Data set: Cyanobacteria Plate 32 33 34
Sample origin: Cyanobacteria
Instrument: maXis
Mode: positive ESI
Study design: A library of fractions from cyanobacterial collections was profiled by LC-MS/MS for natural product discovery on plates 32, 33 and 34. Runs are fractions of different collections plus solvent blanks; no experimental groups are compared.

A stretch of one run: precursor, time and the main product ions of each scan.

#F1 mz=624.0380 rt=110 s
331.9525 [9]
351.9583 [8]
373.9676 [4]
413.9740 [6]
415.9676 [7]
455.9825 [6]
456.9791 [5]
475.9903 [6]
477.9905 [9]
540.0033 [14]
558.0137 [10]
622.0291 [100]
624.0411 [7]

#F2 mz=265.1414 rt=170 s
116.9650 [8]
151.1105 [4]
160.9790 [4]
185.0820 [7]
185.1146 [100]
186.1204 [18]
188.1194 [5]
207.1133 [5]
218.1568 [5]
235.0649 [5]

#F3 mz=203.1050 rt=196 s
203.1041 [100]

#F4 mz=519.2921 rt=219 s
137.0790 [14]
150.0912 [11]
169.0721 [8]
211.1211 [8]
233.1232 [5]
272.1289 [100]
273.1287 [16]

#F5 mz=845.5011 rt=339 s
92.0577 [5]
161.0581 [8]
175.1115 [6]
177.0892 [9]
205.1208 [9]
229.1189 [28]
231.1397 [8]
245.1135 [7]
245.1546 [5]
246.1497 [8]
257.1501 [12]
259.1288 [7]
261.1071 [6]
261.1474 [7]
275.1622 [6]
321.0177 [6]
325.2105 [9]
327.1956 [9]
329.1745 [18]
330.1805 [7]
343.2047 [6]
345.2021 [8]
357.2038 [10]
383.2217 [8]
395.2150 [10]
395.2510 [9]
435.2416 [6]
445.2605 [6]
483.2693 [6]
495.3055 [7]
713.3979 [11]
843.4765 [6]
845.4996 [100]

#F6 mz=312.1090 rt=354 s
136.0227 [10]
149.0559 [10]
160.0231 [5]
165.9775 [34]
166.9837 [7]
167.9733 [5]
167.9943 [8]
194.0093 [100]
195.0130 [17]
196.0035 [13]
205.1203 [5]
235.1711 [6]
312.1087 [29]

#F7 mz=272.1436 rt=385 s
105.0700 [19]
106.0733 [9]
143.0830 [10]
167.0734 [6]
194.0972 [8]
270.3158 [5]
272.1428 [100]

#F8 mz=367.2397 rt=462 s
309.2166 [11]
325.2148 [6]
327.2331 [5]
365.1374 [9]
367.2390 [100]

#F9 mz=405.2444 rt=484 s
101.0026 [9]
327.2298 [100]
328.2336 [16]
329.2426 [6]
345.2385 [16]
346.2469 [5]
405.2481 [5]

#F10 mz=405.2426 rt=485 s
101.0045 [14]
259.2426 [8]
327.2297 [100]
328.2332 [33]
329.2307 [8]
345.2405 [21]
346.2425 [7]
368.2666 [5]

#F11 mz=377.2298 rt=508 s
156.1391 [100]
157.1419 [15]
182.0956 [6]
377.2261 [7]

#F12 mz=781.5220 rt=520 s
177.0879 [13]
229.1212 [8]
242.1572 [5]
245.1536 [8]
301.2160 [5]
345.2085 [5]
369.2390 [5]
379.2591 [6]
397.2303 [5]
481.3214 [10]
779.5057 [11]
781.5223 [100]

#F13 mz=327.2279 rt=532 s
135.1169 [7]
140.1130 [5]
149.1316 [10]
154.1298 [7]
164.1522 [7]
177.1602 [9]
247.2428 [11]
248.2467 [13]
265.2541 [13]
266.2565 [20]
267.1264 [4]
283.2608 [8]
284.2630 [5]
325.2730 [8]
325.3301 [6]
327.2277 [100]

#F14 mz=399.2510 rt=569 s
105.0689 [3]
109.1088 [3]
133.0994 [4]
157.1031 [3]
172.0961 [5]
177.1312 [4]
213.1606 [3]
296.2934 [4]
357.3157 [4]
365.3175 [7]
383.3283 [7]
399.2510 [100]

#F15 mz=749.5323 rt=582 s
175.0771 [7]
178.0884 [8]
193.0816 [7]
245.1512 [6]
259.1707 [7]
297.1800 [6]
313.2180 [7]
327.2405 [5]
380.2704 [7]
381.2733 [9]
382.2769 [6]
397.3100 [5]
413.2676 [5]
421.3090 [8]
463.3192 [5]
481.3289 [5]
517.4006 [16]
518.4012 [7]
617.4461 [5]
652.1463 [5]
731.5304 [7]
747.5201 [7]
749.5323 [100]

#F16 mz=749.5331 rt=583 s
161.0596 [5]
177.0870 [6]
217.1183 [7]
219.1348 [6]
243.1406 [5]
243.1759 [5]
245.1516 [14]
246.1557 [5]
285.1831 [7]
312.2027 [9]
313.2130 [6]
319.2176 [5]
327.1951 [8]
327.2365 [8]
358.3070 [7]
381.2739 [9]
397.2812 [5]
398.2776 [7]
413.2686 [10]
463.3202 [8]
465.3357 [5]
499.2629 [8]
518.4034 [5]
549.3959 [8]
747.5095 [11]
749.5304 [100]

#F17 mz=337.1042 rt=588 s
134.0968 [100]
135.0954 [20]
266.1904 [16]
267.1999 [34]
335.2327 [11]
337.1055 [46]

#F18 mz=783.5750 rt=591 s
393.2984 [100]
394.3057 [17]
395.3055 [5]
413.2652 [40]
414.2725 [22]

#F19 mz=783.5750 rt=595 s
393.2990 [100]
394.3011 [22]
413.2670 [34]
414.2703 [10]

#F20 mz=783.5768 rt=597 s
301.1425 [9]
393.3007 [100]
394.3026 [42]
395.3035 [6]
413.2685 [81]
414.2708 [21]

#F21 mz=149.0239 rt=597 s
121.0273 [14]
149.0237 [100]

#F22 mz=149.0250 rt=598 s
93.0345 [2]
121.0286 [25]
122.0316 [2]
149.0241 [100]

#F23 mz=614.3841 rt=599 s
105.0344 [13]
149.0227 [25]
196.9750 [10]
235.0263 [13]
237.0257 [7]
247.0277 [8]
249.0429 [9]
260.0610 [8]
263.0580 [22]
265.0479 [8]
267.0503 [9]
281.0694 [9]
283.0616 [9]
291.0889 [20]
301.0008 [21]
302.9975 [10]
316.1255 [15]
319.0118 [26]
321.0077 [10]
326.9815 [20]
337.0243 [17]
339.0149 [9]
344.9915 [26]
346.9872 [11]
372.1874 [13]
372.6870 [15]
391.2855 [8]
428.2498 [15]
428.7507 [8]
429.2481 [8]
457.1135 [25]
558.3129 [10]
569.2409 [20]
570.2448 [9]
571.2343 [10]
614.3837 [100]

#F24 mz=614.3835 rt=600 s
105.0335 [28]
149.0245 [26]
196.9736 [17]
204.0032 [14]
206.9679 [12]
235.0245 [20]
247.0267 [13]
249.0416 [22]
253.0373 [12]
257.0106 [12]
260.0634 [17]
263.0582 [36]
265.0517 [16]
267.0473 [16]
269.0545 [15]
291.0888 [33]
301.0029 [24]
316.1255 [20]
317.1238 [13]
319.0106 [42]
320.0172 [14]
321.0054 [21]
326.9807 [19]
337.0217 [28]
344.9889 [73]
346.9889 [15]
363.0020 [12]
372.1886 [28]
372.6860 [15]
428.2512 [15]
429.2527 [11]
457.1155 [27]
558.3191 [12]
569.2392 [33]
571.2397 [19]
614.3828 [100]

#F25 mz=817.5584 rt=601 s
301.1395 [6]
302.1470 [7]
413.2669 [91]
414.2746 [27]
415.2627 [4]
427.2818 [100]
428.2849 [27]
429.2409 [89]
430.2430 [30]
431.2412 [5]

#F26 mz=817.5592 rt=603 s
171.0042 [4]
301.1388 [13]
302.1430 [6]
413.2661 [100]
414.2720 [23]
415.2710 [4]
425.2111 [5]
427.2828 [84]
428.2859 [28]
429.2417 [34]
429.2847 [6]
430.2422 [10]
431.1795 [11]
431.2403 [4]

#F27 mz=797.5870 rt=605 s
149.0234 [100]
150.0260 [10]
167.0341 [20]
261.1469 [14]
279.1617 [6]
280.1621 [6]
391.2846 [57]
392.2842 [17]
393.2954 [34]
394.3000 [8]
405.1874 [6]
405.2954 [6]
410.2784 [4]
413.2665 [51]
414.2693 [7]
427.2858 [15]
428.2914 [5]
430.2519 [6]

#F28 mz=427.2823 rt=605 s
191.0081 [10]
301.1377 [5]
427.2832 [100]

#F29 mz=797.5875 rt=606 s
149.0234 [100]
150.0330 [6]
167.0349 [33]
168.0406 [9]
189.0102 [5]
279.1615 [6]
301.1451 [15]
391.2831 [68]
392.2845 [33]
393.2961 [51]
394.3016 [14]
395.3087 [7]
413.2654 [76]
414.2665 [17]
427.2863 [29]
427.3887 [5]
428.2867 [10]
429.2454 [6]

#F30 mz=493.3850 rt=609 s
189.0154 [9]
301.1423 [6]
413.2661 [100]
414.2700 [53]
415.2682 [10]
416.2694 [5]
428.2847 [5]
491.3040 [6]

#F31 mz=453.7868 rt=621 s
301.1410 [12]
413.2667 [100]
414.2708 [25]

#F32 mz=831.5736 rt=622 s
171.0083 [9]
301.1364 [17]
302.1456 [9]
315.1472 [9]
413.2663 [100]
414.2697 [25]
415.2729 [5]
427.2770 [5]
428.2861 [9]
441.2968 [89]
442.3016 [32]
443.2963 [6]
827.7095 [5]

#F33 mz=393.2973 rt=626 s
121.0286 [8]
149.0234 [100]
150.0262 [9]
151.0285 [8]
167.0321 [12]
250.1569 [6]
279.1617 [5]
280.2032 [4]
313.1663 [6]
320.2346 [8]
391.2392 [4]
393.2974 [45]
